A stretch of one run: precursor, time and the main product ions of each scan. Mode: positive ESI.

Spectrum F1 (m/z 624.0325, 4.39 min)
peak 455.9849 / 4
peak 475.9916 / 3
peak 477.9882 / 5
peak 540.0043 / 13
peak 558.0145 / 4
peak 622.0289 / 100

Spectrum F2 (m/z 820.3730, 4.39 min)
peak 110.0693 / 27
peak 129.1018 / 21
peak 175.1156 / 24
peak 185.1601 / 20
peak 203.0644 / 31
peak 215.1386 / 20
peak 243.1329 / 28
peak 274.1373 / 25
peak 302.1362 / 100
peak 303.1325 / 22
peak 310.1759 / 19
peak 342.2018 / 19
peak 415.2206 / 26
peak 544.2629 / 43

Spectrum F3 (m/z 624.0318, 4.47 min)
peak 475.9922 / 3
peak 477.9866 / 5
peak 540.0045 / 13
peak 558.0152 / 4
peak 622.0287 / 100

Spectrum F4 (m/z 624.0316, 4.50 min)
peak 455.9866 / 3
peak 475.9915 / 4
peak 477.9878 / 5
peak 540.0055 / 13
peak 558.0152 / 4
peak 622.0290 / 100

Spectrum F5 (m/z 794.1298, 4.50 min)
peak 110.0747 / 33
peak 120.0787 / 23
peak 129.0632 / 25
peak 129.1012 / 100
peak 130.0828 / 23
peak 169.0973 / 25
peak 175.1183 / 22
peak 199.1054 / 25
peak 201.1232 / 31
peak 244.1272 / 39
peak 295.1341 / 22
peak 357.1711 / 24
peak 701.3097 / 24
peak 711.9208 / 24

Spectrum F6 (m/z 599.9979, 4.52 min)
peak 110.0697 / 21
peak 120.0790 / 70
peak 129.0998 / 100
peak 155.0828 / 22
peak 155.1212 / 22
peak 171.1140 / 46
peak 175.1205 / 21
peak 181.1108 / 23
peak 187.1093 / 20
peak 201.1211 / 19
peak 209.1021 / 19
peak 213.0861 / 21
peak 315.1738 / 20
peak 489.2659 / 21

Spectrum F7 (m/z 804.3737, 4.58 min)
peak 136.0750 / 27
peak 143.1159 / 30
peak 171.1129 / 41
peak 175.1181 / 28
peak 185.1614 / 30
peak 213.1561 / 26
peak 231.0563 / 45
peak 239.1756 / 29
peak 256.1632 / 26
peak 284.1933 / 100
peak 285.1981 / 35
peak 328.1849 / 48
peak 344.1459 / 49
peak 415.1816 / 27

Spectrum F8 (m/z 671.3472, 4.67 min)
peak 110.0687 / 33
peak 120.0808 / 79
peak 129.1011 / 100
peak 136.0731 / 37
peak 155.0827 / 29
peak 171.1113 / 64
peak 177.0997 / 29
peak 181.0965 / 74
peak 199.1067 / 77
peak 261.1544 / 30
peak 283.1355 / 34
peak 429.2407 / 68
peak 569.2924 / 48
peak 569.8074 / 31

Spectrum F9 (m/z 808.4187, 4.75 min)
peak 129.1012 / 23
peak 157.1329 / 37
peak 185.1265 / 100
peak 187.1117 / 19
peak 201.1215 / 20
peak 213.1608 / 19
peak 229.1222 / 21
peak 298.2101 / 67
peak 328.1854 / 40
peak 361.2185 / 30
peak 430.2354 / 18
peak 459.2645 / 23
peak 513.3085 / 23
peak 754.4296 / 20

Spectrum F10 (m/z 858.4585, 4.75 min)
peak 199.0764 / 23
peak 238.1226 / 25
peak 343.1628 / 24
peak 394.1684 / 24
peak 480.2519 / 39
peak 481.2057 / 26
peak 497.2801 / 100
peak 498.2823 / 30
peak 499.2097 / 37
peak 568.3173 / 50
peak 569.3253 / 35
peak 612.2964 / 36
peak 768.4308 / 48
peak 769.4402 / 26

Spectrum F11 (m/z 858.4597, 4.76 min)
peak 129.1011 / 32
peak 171.1096 / 29
peak 213.0851 / 26
peak 256.1274 / 39
peak 325.1502 / 30
peak 456.2429 / 27
peak 480.2542 / 28
peak 481.2062 / 28
peak 497.2803 / 100
peak 498.2819 / 38
peak 517.2088 / 33
peak 568.3159 / 47
peak 667.3819 / 37
peak 768.4308 / 67

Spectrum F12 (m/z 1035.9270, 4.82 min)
peak 231.0618 / 24
peak 256.1623 / 22
peak 273.0701 / 22
peak 388.0968 / 90
peak 473.1834 / 28
peak 501.1820 / 100
peak 502.1828 / 23
peak 572.2202 / 87
peak 573.2207 / 35
peak 643.2560 / 71
peak 644.2568 / 18
peak 743.2462 / 15
peak 756.3364 / 24
peak 1035.9254 / 28

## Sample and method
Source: Homo sapiens
Instrument: maXis
Method: aqueous extract, maXis
Material: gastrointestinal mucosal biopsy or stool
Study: Human dataset
